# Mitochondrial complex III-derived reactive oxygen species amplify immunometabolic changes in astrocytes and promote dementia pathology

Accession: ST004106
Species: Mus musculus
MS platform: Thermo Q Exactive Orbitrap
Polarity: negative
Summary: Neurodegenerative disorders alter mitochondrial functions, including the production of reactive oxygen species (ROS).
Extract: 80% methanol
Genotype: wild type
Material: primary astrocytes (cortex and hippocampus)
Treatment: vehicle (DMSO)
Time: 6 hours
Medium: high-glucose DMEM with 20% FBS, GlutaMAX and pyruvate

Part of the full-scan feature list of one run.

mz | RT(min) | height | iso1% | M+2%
600.220 | 9.44 | 3.4e4 | - | -
406.902 | 9.44 | 3.0e4 | - | -
380.104 | 9.46 | 1.6e5 | 15 | -
390.064 | 9.46 | 1.1e5 | - | -
380.092 | 9.46 | 8.1e4 | - | -
363.022 | 9.46 | 6.7e4 | - | -
522.101 | 9.46 | 5.9e4 | 47 | -
345.065 | 9.46 | 4.1e4 | - | -
456.087 | 9.46 | 4.0e4 | - | -
619.179 | 9.46 | 3.7e4 | - | -
477.168 | 9.46 | 3.3e4 | - | -
239.059 | 9.48 | 1.9e5 | - | -
170.997 | 9.48 | 1.9e5 | - | -
175.072 | 9.48 | 1.4e5 | - | -
441.115 | 9.48 | 1.2e5 | - | -
146.966 | 9.48 | 7.8e4 | - | -
274.057 | 9.48 | 7.6e4 | - | -
235.953 | 9.48 | 7.5e4 | - | -
442.110 | 9.48 | 6.8e4 | - | -
128.072 | 9.48 | 4.6e4 | - | -
192.911 | 9.48 | 3.8e4 | - | -
237.992 | 9.48 | 3.7e4 | - | -
679.196 | 9.48 | 3.6e4 | - | -
604.105 | 9.48 | 3.5e4 | - | -
266.118 | 9.48 | 3.3e4 | - | -
343.036 | 9.50 | 2.9e5 | - | -
320.083 | 9.50 | 1.0e5 | - | -
208.934 | 9.50 | 5.6e4 | - | -
232.979 | 9.50 | 5.2e4 | - | -
379.003 | 9.50 | 4.4e4 | - | -
405.073 | 9.50 | 4.1e4 | - | -
206.067 | 9.50 | 3.2e4 | - | -
462.109 | 9.50 | 3.1e4 | - | -
522.117 | 9.52 | 7.9e4 | - | -
345.034 | 9.52 | 7.3e4 | - | -
397.115 | 9.52 | 6.4e4 | - | -
181.009 | 9.52 | 4.0e4 | - | -
507.042 | 9.52 | 3.8e4 | - | -
425.039 | 9.54 | 1.1e5 | 32 | 31
195.906 | 9.54 | 1.0e5 | - | -
156.005 | 9.54 | 3.9e4 | - | -
272.883 | 9.54 | 3.7e4 | - | -
478.152 | 9.54 | 3.2e4 | - | -
247.040 | 9.57 | 3.6e4 | - | -
143.991 | 9.59 | 5.8e4 | - | -
140.986 | 9.59 | 4.4e4 | - | -
560.142 | 9.59 | 3.8e4 | - | -
784.149 | 9.59 | 3.5e4 | - | -
261.978 | 9.59 | 3.4e4 | - | -
118.969 | 9.59 | 3.0e4 | - | -
252.066 | 9.61 | 1.9e5 | - | -
361.007 | 9.61 | 7.0e4 | - | -
204.000 | 9.61 | 6.3e4 | - | -
299.002 | 9.61 | 5.6e4 | - | -
269.013 | 9.61 | 4.7e4 | - | -
447.021 | 9.61 | 4.7e4 | - | -
467.050 | 9.61 | 4.0e4 | - | -
246.041 | 9.61 | 3.6e4 | - | -
116.043 | 9.61 | 3.2e4 | - | -
367.016 | 9.61 | 3.2e4 | - | -
463.008 | 9.61 | 3.0e4 | - | -
278.981 | 9.63 | 2.9e5 | 14 | -
122.025 | 9.63 | 2.7e5 | - | -
403.070 | 9.63 | 2.2e5 | 29 | -
447.034 | 9.63 | 1.2e5 | - | -
463.078 | 9.63 | 8.7e4 | 50 | 39
485.060 | 9.63 | 8.3e4 | 38 | -
263.044 | 9.63 | 8.3e4 | - | -
365.018 | 9.63 | 8.0e4 | - | -
196.028 | 9.63 | 7.5e4 | - | -
305.010 | 9.63 | 5.5e4 | - | -
137.940 | 9.63 | 3.7e4 | - | -
366.020 | 9.63 | 3.6e4 | - | -
159.015 | 9.63 | 3.4e4 | - | -
178.978 | 9.63 | 3.3e4 | - | -
365.031 | 9.65 | 3.8e5 | 19 | 12
223.020 | 9.65 | 3.3e5 | - | -
403.057 | 9.65 | 2.8e5 | 34 | 28
117.929 | 9.65 | 2.2e5 | - | -
343.049 | 9.65 | 2.1e5 | 19 | -
261.058 | 9.65 | 1.6e5 | - | -
260.980 | 9.65 | 1.2e5 | - | -
305.023 | 9.65 | 1.2e5 | - | -
153.017 | 9.65 | 1.1e5 | - | -
201.038 | 9.65 | 1.1e5 | - | -
215.041 | 9.65 | 9.6e4 | - | -
223.007 | 9.65 | 9.0e4 | - | -
89.027 | 9.65 | 5.5e4 | - | -
545.082 | 9.65 | 5.0e4 | - | -
215.046 | 9.65 | 4.7e4 | - | -
154.026 | 9.65 | 4.5e4 | - | -
359.023 | 9.65 | 3.8e4 | - | -
165.019 | 9.65 | 3.3e4 | - | -
306.050 | 9.65 | 3.3e4 | - | -
285.013 | 9.65 | 3.2e4 | - | -
101.009 | 9.65 | 3.0e4 | - | -
141.004 | 9.67 | 4.0e5 | - | -
321.079 | 9.67 | 1.6e5 | - | -
425.052 | 9.67 | 1.4e5 | - | -
231.036 | 9.67 | 1.2e5 | - | -
114.934 | 9.67 | 9.8e4 | - | -
85.014 | 9.67 | 6.6e4 | - | -
171.027 | 9.67 | 5.8e4 | - | -
381.005 | 9.67 | 4.6e4 | - | -
139.999 | 9.67 | 4.4e4 | - | -
172.061 | 9.67 | 4.1e4 | - | -
337.054 | 9.67 | 3.5e4 | - | -
156.990 | 9.69 | 2.2e5 | - | -
215.024 | 9.69 | 1.6e5 | - | -
187.097 | 9.69 | 1.3e5 | - | -
171.015 | 9.69 | 1.2e5 | - | -
258.982 | 9.69 | 1.2e5 | - | -
276.039 | 9.69 | 1.1e5 | - | -
118.927 | 9.69 | 7.2e4 | - | -
302.072 | 9.69 | 6.3e4 | - | -
215.019 | 9.69 | 6.0e4 | - | -
142.025 | 9.69 | 5.0e4 | - | -
345.105 | 9.69 | 3.4e4 | - | -
214.949 | 9.69 | 3.4e4 | - | -
78.919 | 9.69 | 3.0e4 | - | -
540.132 | 9.71 | 1.4e5 | 37 | -
462.095 | 9.71 | 1.4e5 | - | -
348.087 | 9.71 | 1.4e5 | - | -
215.043 | 9.71 | 1.3e5 | - | -
427.125 | 9.71 | 9.1e4 | - | -
480.108 | 9.71 | 8.3e4 | - | -
473.201 | 9.71 | 7.8e4 | - | -
219.034 | 9.71 | 7.6e4 | - | -
146.082 | 9.71 | 7.0e4 | - | -
307.084 | 9.71 | 6.9e4 | - | -
143.002 | 9.71 | 6.7e4 | - | -
326.145 | 9.71 | 6.4e4 | - | -
275.054 | 9.71 | 6.3e4 | - | -
622.133 | 9.71 | 6.0e4 | - | -
122.976 | 9.71 | 5.8e4 | - | -
208.065 | 9.71 | 5.5e4 | - | -
86.033 | 9.71 | 4.7e4 | - | -
256.236 | 9.71 | 4.2e4 | - | -
164.038 | 9.73 | 2.2e5 | - | -
211.039 | 9.73 | 2.1e5 | - | -
360.087 | 9.73 | 1.7e5 | - | -
342.086 | 9.73 | 1.6e5 | - | -
274.177 | 9.73 | 1.5e5 | - | -
480.123 | 9.73 | 9.9e4 | - | -
142.005 | 9.73 | 6.7e4 | - | -
385.115 | 9.73 | 6.0e4 | - | -
173.056 | 9.73 | 5.0e4 | - | -
797.231 | 9.73 | 4.2e4 | - | -
243.048 | 9.73 | 4.0e4 | - | -
108.045 | 9.73 | 3.9e4 | - | -
166.051 | 9.73 | 3.1e4 | - | -
344.101 | 9.75 | 2.6e5 | - | -
282.033 | 9.75 | 2.3e5 | - | -
360.131 | 9.75 | 2.0e5 | 22 | -
417.187 | 9.75 | 1.7e5 | - | -
308.098 | 9.75 | 1.6e5 | - | -
215.022 | 9.75 | 1.5e5 | - | -
132.066 | 9.75 | 1.4e5 | - | -
454.240 | 9.75 | 1.2e5 | - | -
269.087 | 9.75 | 9.4e4 | - | -
227.103 | 9.75 | 9.0e4 | - | -
308.073 | 9.75 | 8.1e4 | - | -
119.030 | 9.75 | 8.1e4 | - | -
293.068 | 9.75 | 7.4e4 | - | -
414.093 | 9.75 | 7.0e4 | - | -
329.109 | 9.75 | 6.2e4 | - | -
338.098 | 9.75 | 6.1e4 | - | -
407.166 | 9.75 | 5.9e4 | - | -
384.103 | 9.75 | 4.8e4 | - | -
284.125 | 9.75 | 4.5e4 | - | -
201.077 | 9.75 | 4.1e4 | - | -
285.082 | 9.77 | 3.1e5 | - | -
217.037 | 9.77 | 1.3e5 | - | -
146.046 | 9.77 | 9.8e4 | - | -
264.108 | 9.77 | 7.3e4 | - | -
113.020 | 9.77 | 5.9e4 | - | -
180.055 | 9.77 | 3.2e4 | - | -
211.083 | 9.79 | 3.5e5 | - | -
292.072 | 9.79 | 3.1e5 | - | -
497.183 | 9.79 | 1.1e5 | - | -
150.049 | 9.79 | 1.1e5 | - | -
311.098 | 9.79 | 1.1e5 | - | -
397.182 | 9.79 | 8.3e4 | - | -
835.279 | 9.79 | 7.6e4 | - | -
103.028 | 9.79 | 6.6e4 | - | -
367.135 | 9.79 | 5.8e4 | - | -
78.958 | 9.79 | 5.3e4 | - | -
168.077 | 9.79 | 5.2e4 | - | -
113.028 | 9.79 | 5.2e4 | - | -
182.063 | 9.79 | 5.0e4 | - | -
119.038 | 9.79 | 4.9e4 | - | -
371.118 | 9.79 | 4.7e4 | - | -
315.967 | 9.79 | 4.6e4 | - | -
348.141 | 9.79 | 4.3e4 | - | -
243.076 | 9.79 | 3.2e4 | - | -
753.282 | 9.81 | 4.5e5 | 30 | 11
179.064 | 9.81 | 2.9e5 | - | -
316.131 | 9.81 | 2.5e5 | - | -
253.009 | 9.81 | 2.5e5 | - | -
273.120 | 9.81 | 1.9e5 | - | -
